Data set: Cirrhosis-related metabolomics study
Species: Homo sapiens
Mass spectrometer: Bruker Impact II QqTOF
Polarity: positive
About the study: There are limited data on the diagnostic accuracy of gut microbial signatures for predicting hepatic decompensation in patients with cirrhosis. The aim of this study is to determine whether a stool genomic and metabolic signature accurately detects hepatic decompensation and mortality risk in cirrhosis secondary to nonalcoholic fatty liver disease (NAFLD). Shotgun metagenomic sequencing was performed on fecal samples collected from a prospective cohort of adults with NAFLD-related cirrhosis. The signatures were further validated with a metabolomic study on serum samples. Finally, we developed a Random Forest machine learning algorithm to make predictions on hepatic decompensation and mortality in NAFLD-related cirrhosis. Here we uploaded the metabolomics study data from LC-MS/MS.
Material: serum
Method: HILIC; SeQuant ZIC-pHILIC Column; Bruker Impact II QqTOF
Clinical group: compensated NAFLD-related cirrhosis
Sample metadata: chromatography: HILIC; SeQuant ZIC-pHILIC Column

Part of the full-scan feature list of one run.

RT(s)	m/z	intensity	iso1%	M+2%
160	139.080	2.8e3	-	-
160	419.236	2.8e3	-	-
160	880.604	2.7e3	59	-
160	852.571	2.6e3	-	-
163	362.124	3.5e4	23	7
163	300.209	1.2e4	-	-
163	344.235	1.1e4	17	-
163	665.255	4.2e3	-	-
163	386.246	3.4e3	-	-
163	430.272	3.2e3	-	-
163	143.076	3.0e3	-	-
166	287.193	1.5e4	-	-
166	283.183	9.4e3	-	-
166	226.186	8.1e3	-	-
166	244.197	7.7e3	-	-
166	305.204	6.2e3	-	-
166	269.183	6.1e3	-	-
169	187.102	3.3e5	9	1
169	169.092	1.1e5	10	-
169	204.129	6.6e4	11	-
169	123.085	5.3e4	9	-
169	151.081	4.8e4	13	-
169	239.156	3.3e4	12	-
169	183.108	1.3e4	-	-
169	141.096	1.1e4	-	-
169	95.090	7.4e3	-	-
169	105.074	4.8e3	-	-
169	190.113	4.1e3	-	-
172	273.177	1.7e5	16	-
172	291.188	6.8e4	16	-
172	255.166	4.4e4	-	-
172	205.114	6.4e3	-	-
175	308.214	1.3e4	-	-
175	165.118	1.2e4	-	-
175	271.161	1.1e4	22	-
175	378.120	1.0e4	22	-
175	331.136	7.1e3	-	-
175	133.091	5.8e3	-	-
175	289.172	5.7e3	-	-
175	598.389	4.5e3	-	-
178	195.129	1.5e5	9	1
178	212.156	5.8e3	-	-
178	89.064	5.7e3	-	-
181	173.087	2.9e4	9	-
181	259.161	2.9e4	15	-
181	241.151	9.5e3	-	-
181	155.076	9.1e3	-	-
181	277.172	8.9e3	-	-
181	184.139	6.2e3	-	-
181	137.065	5.0e3	-	-
181	202.150	4.4e3	-	-
184	114.096	1.8e4	-	-
187	144.107	6.7e3	-	-
190	263.156	1.1e4	15	-
190	271.249	3.3e3	-	-
193	245.145	4.2e4	14	-
193	227.134	4.1e4	14	-
193	243.130	4.3e3	-	-
193	500.331	2.6e3	-	-
199	187.150	5.5e3	-	-
204	185.135	7.4e4	9	-
204	151.102	5.6e4	8	-
204	168.129	7.0e3	-	-
204	89.064	7.0e3	-	-
204	126.097	6.8e3	-	-
204	125.113	4.0e3	-	-
211	333.152	3.3e3	-	-
214	100.080	3.4e5	6	-
214	199.150	2.9e4	13	-
214	178.095	5.4e3	-	-
219	171.107	4.7e3	-	-
219	153.096	4.4e3	-	-
219	132.107	2.8e3	-	-
222	114.071	4.5e3	-	-
222	159.071	3.6e3	-	-
222	176.098	3.6e3	-	-
225	118.091	1.2e4	8	-
231	173.134	5.6e3	-	-
240	584.272	5.2e3	-	-
240	665.254	4.7e3	39	-
240	164.080	4.3e3	-	-
240	257.157	3.1e3	-	-
243	181.078	1.9e5	9	1
243	231.130	1.6e4	11	-
243	213.118	1.4e4	12	-
243	195.108	3.2e3	-	-
243	177.097	2.9e3	-	-
243	170.123	2.8e3	-	-
246	217.114	1.4e4	11	-
246	199.103	1.3e4	14	-
246	361.144	7.5e3	-	-
246	574.155	6.3e3	-	-
246	234.140	3.8e3	-	-
246	689.315	2.7e3	70	-
246	397.180	2.6e3	-	-
249	133.057	4.2e3	-	-
252	784.590	2.9e3	-	-
255	134.065	4.0e4	8	-
255	151.092	9.5e3	-	-
255	526.273	4.0e3	-	-
255	450.328	3.2e3	-	-
255	248.077	2.8e3	-	-
258	155.087	2.1e4	9	-
258	128.076	8.6e3	-	-
258	806.575	4.0e3	38	-
258	783.560	3.1e3	-	-
261	703.584	9.1e3	51	-
261	675.553	4.2e3	47	-
261	701.569	3.4e3	-	-
261	109.081	3.1e3	-	-
261	237.140	2.6e3	-	-
264	150.064	1.6e4	-	-
264	86.064	1.3e4	-	-
264	568.348	5.0e3	46	-
267	520.349	9.4e4	26	-
267	524.379	5.2e4	33	7
267	522.364	5.1e4	30	-
267	544.349	2.1e4	35	-
267	546.363	8.5e3	-	-
267	136.045	5.7e3	-	-
267	510.364	4.7e3	31	-
267	154.055	3.7e3	-	-
267	542.333	2.7e3	-	-
270	496.349	2.0e5	25	5
270	991.685	1.4e4	61	23
273	494.333	8.0e3	32	-
276	116.076	2.8e3	-	-
278	123.060	1.2e4	7	-
284	176.077	3.7e3	-	-
287	153.071	3.3e4	9	-
290	203.098	3.8e4	11	-
290	185.087	3.0e4	10	-
290	220.125	1.7e4	13	-
290	167.076	5.1e3	20	-
290	149.065	4.3e3	-	-
293	633.264	2.7e3	-	-
296	223.124	3.8e3	-	-
296	189.118	3.7e3	-	-
305	173.123	5.5e3	-	-
308	526.273	9.2e3	31	-
308	155.112	7.9e3	-	-
308	536.294	4.9e3	37	-
308	191.134	3.9e3	-	-
308	137.101	3.4e3	-	-
308	253.135	3.1e3	-	-
314	176.080	9.7e3	11	-
314	558.300	4.1e3	30	-
314	190.056	2.7e3	-	-
317	180.071	2.2e4	13	-
317	105.038	1.2e4	-	-
317	257.157	5.1e3	-	-
317	546.265	2.7e3	-	-
320	239.098	7.3e3	-	-
320	450.330	6.4e3	32	-
320	209.054	3.1e3	-	-
320	301.126	2.9e3	-	-
323	490.216	3.0e3	-	-
326	821.578	2.6e3	-	-
329	758.580	2.4e4	48	-
329	243.141	1.0e4	-	-
329	782.579	8.7e3	48	-
329	784.592	6.2e3	57	-
329	761.596	3.7e3	-	-
329	787.614	3.0e3	-	-
329	809.575	2.8e3	-	-
329	833.589	2.6e3	41	-
332	209.108	5.0e3	-	-
332	464.199	4.6e3	-	-
332	806.575	4.3e3	-	-
332	765.543	2.7e3	-	-
335	146.086	1.0e4	-	-
335	214.096	9.4e3	12	-
335	675.554	5.1e3	-	-
335	701.570	4.9e3	48	-
335	151.104	4.1e3	-	-
338	265.126	9.2e4	16	-
338	544.349	2.5e4	35	-
338	130.055	1.3e4	-	-
338	546.363	9.8e3	29	-
338	568.349	5.0e3	-	-
341	496.348	4.9e5	23	4
341	520.349	1.6e5	27	-
341	522.364	7.4e4	28	-
341	524.380	6.8e4	32	6
341	991.683	4.5e4	62	21
341	494.333	2.0e4	27	-
341	468.317	1.8e4	27	8
341	502.301	8.4e3	31	-
341	989.669	5.6e3	50	-
341	526.302	4.6e3	38	-
341	518.333	4.4e3	-	-
341	997.633	3.2e3	55	-
341	977.668	2.6e3	-	-
344	478.301	1.4e4	-	-
344	482.333	8.9e3	39	-
344	480.316	7.1e3	-	-
344	510.364	6.7e3	36	-
344	454.301	6.0e3	30	-
344	973.634	3.7e3	61	-
347	512.344	9.4e3	28	-
350	73.069	3.5e3	-	-
353	167.062	6.9e3	-	-
353	646.425	3.3e3	40	-
358	586.368	2.7e3	36	22
361	116.075	1.4e4	-	-
361	643.390	1.2e4	46	14
361	220.125	5.9e3	-	-
370	132.071	5.7e3	-	-
373	114.060	3.7e3	-	-
388	120.070	7.8e3	6	-
399	240.108	3.4e3	-	-
405	626.364	3.0e3	48	-
408	162.064	6.7e3	-	-
408	186.119	3.3e3	-	-
408	128.076	3.2e3	-	-
411	659.385	5.2e3	37	-
414	181.059	1.1e4	-	-
417	114.060	9.9e3	-	-
420	113.039	1.7e4	-	-
420	245.084	5.5e3	-	-
420	132.071	3.5e3	-	-
426	137.051	1.5e5	6	-
429	121.077	2.6e4	-	-
438	199.089	4.0e3	-	-
438	153.046	3.8e3	-	-
438	181.078	3.6e3	-	-
456	142.092	4.7e3	-	-
459	148.048	2.9e4	8	5
462	130.055	6.7e4	5	-
462	158.123	2.1e4	10	-
462	137.051	1.2e4	6	-
462	84.048	4.4e3	-	-
462	178.092	3.6e3	-	-
471	132.107	4.5e3	-	-
476	87.048	3.0e3	-	-
477	144.107	1.2e6	7	1
477	287.203	8.3e4	16	2
477	123.070	1.2e4	-	-
477	105.059	6.2e3	-	-
480	864.420	1.1e4	40	12
483	130.091	6.2e4	8	-
483	432.717	3.0e3	46	-
483	84.085	2.8e3	-	-
483	261.188	3.3e4	16	-
483	187.077	4.7e3	-	-
489	118.091	1.2e6	5	-
489	235.172	1.2e5	13	-
489	182.109	1.9e4	8	-
495	209.062	2.7e3	-	-
497	245.084	5.5e3	-	-
500	130.091	3.7e4	8	-
502	84.085	3.6e3	-	-
502	317.215	6.2e3	18	-
518	138.060	1.4e5	7	-
518	160.103	4.4e4	9	-
522	148.102	3.9e3	-	-
522	153.081	3.2e3	-	-
525	104.075	3.8e4	4	-
528	156.082	5.8e3	-	-
536	166.092	5.2e5	9	1
536	120.086	2.8e5	8	-
536	149.065	1.4e4	11	-
536	229.162	7.8e3	-	-
536	863.874	6.4e3	-	-
536	131.054	6.4e3	-	-
536	103.059	6.2e3	-	-
536	107.054	3.4e3	-	-
542	116.075	1.8e6	8	1
542	70.069	1.3e5	4	-
542	212.102	5.4e4	10	6
542	231.141	2.0e4	-	-
542	327.166	1.1e4	-	-
545	813.860	4.3e4	91	-
545	756.329	1.5e4	76	-
548	781.336	6.8e3	77	-
548	790.351	2.8e3	-	-
551	698.796	3.4e4	69	-
551	707.310	2.6e4	80	-
551	148.102	2.3e4	7	-
551	715.822	4.2e3	61	-
551	74.028	3.5e3	-	-
554	821.874	3.5e3	93	-
557	150.064	2.1e5	5	5
557	133.037	5.4e4	6	5
557	130.091	4.4e4	7	-
557	104.057	3.8e4	6	4
557	119.021	2.0e4	-	-
557	829.891	2.0e4	93	-
557	764.344	1.5e4	83	-
557	838.870	1.2e4	84	-
557	772.856	5.8e3	99	-
557	136.048	5.1e3	-	-
557	102.059	3.7e3	-	-
557	281.120	2.7e3	-	-
560	189.130	1.8e4	-	-
563	132.107	8.9e5	6	1
563	86.101	3.7e5	6	-
563	223.099	3.3e4	-	-
563	758.579	2.7e4	57	-
563	209.099	2.0e4	9	-
563	354.195	1.5e4	-	-
563	703.584	1.3e4	49	17
563	760.592	1.3e4	43	13
563	786.610	1.1e4	63	24
563	784.595	7.8e3	51	-
563	782.579	7.5e3	53	-
563	192.072	6.8e3	-	-
563	810.611	3.4e3	53	-
563	161.098	3.4e3	-	-
566	175.114	7.7e4	-	-
566	312.173	6.1e3	12	-
566	229.125	4.4e3	-	-
569	118.091	9.9e5	6	-
569	72.084	3.7e5	-	-
569	585.280	2.8e4	38	-
569	258.117	2.5e4	-	-
569	134.086	7.5e3	-	-
569	400.350	2.8e3	-	-
572	162.118	1.6e6	-	-
572	114.071	5.0e5	-	-
572	205.104	4.8e5	11	-
572	182.087	3.8e5	10	-
572	188.077	3.1e5	-	-
572	246.213	1.7e5	-	-
572	165.060	8.4e4	-	-
572	136.081	6.1e4	-	-
572	104.075	3.8e4	-	-
572	229.162	1.8e4	-	-
572	159.097	8.6e3	21	-
572	129.107	3.4e3	-	-
572	144.107	3.2e3	-	-
575	198.104	1.2e5	8	2
575	102.132	8.2e4	-	-
575	180.093	5.2e4	8	-
575	124.092	7.6e3	-	-
575	162.082	4.9e3	-	-
575	85.032	4.4e3	-	-
581	132.082	2.9e5	5	-
581	104.112	1.7e5	-	-
581	132.071	3.6e4	-	-
584	129.071	2.5e4	-	-
587	203.059	2.7e4	7	-
587	383.123	7.2e3	19	-
587	116.076	7.2e3	-	-
587	144.107	4.5e3	-	-
587	152.043	3.5e3	-	-
587	126.108	3.5e3	-	-
590	90.059	1.9e5	3	-
590	163.066	2.6e4	7	-
590	145.055	1.2e4	8	-
590	733.342	1.1e4	86	-
590	270.125	9.8e3	-	-
590	166.059	9.1e3	-	-
590	127.044	3.7e3	-	-
590	187.102	3.7e3	-	-
596	169.041	4.5e4	-	-
596	134.086	1.4e4	-	-
599	120.070	1.3e5	4	-
599	102.060	1.9e4	5	-
602	74.064	1.7e4	-	-
608	169.064	1.1e4	-	-
608	346.017	3.6e3	-	-
611	205.136	2.8e3	-	-
614	293.153	4.5e3	-	-
614	147.082	1.4e6	5	1
614	130.055	8.8e5	5	1
614	84.048	4.0e4	5	-
614	101.075	3.4e4	5	-
614	118.066	9.7e3	-	-
617	711.078	1.5e4	28	-
617	605.073	1.1e4	-	-
617	662.069	6.8e3	10	45
617	603.075	4.3e3	-	-
617	113.112	3.1e3	-	-
617	179.047	3.0e3	-	-
617	229.126	3.0e3	-	-
617	497.067	3.0e3	-	-
617	501.062	3.0e3	-	-
620	713.075	1.8e4	29	79
620	76.043	1.7e4	-	-
620	607.069	1.1e4	56	53
620	658.075	8.5e3	12	100
620	717.070	8.1e3	12	40
620	606.071	7.7e3	-	-
620	709.081	7.3e3	21	-
620	656.077	5.0e3	-	-
620	792.580	4.7e3	-	-
620	604.074	4.4e3	-	-
620	499.065	4.2e3	-	-
620	793.578	4.1e3	-	-
620	794.575	3.5e3	-	-
620	177.049	3.2e3	-	-
620	795.574	3.1e3	58	33
620	446.062	3.1e3	-	-
620	738.579	2.9e3	-	-
623	130.114	2.0e5	4	-
623	137.076	5.2e3	-	-
623	219.104	3.4e3	-	-
623	150.082	3.3e3	-	-
623	791.582	3.0e3	-	-
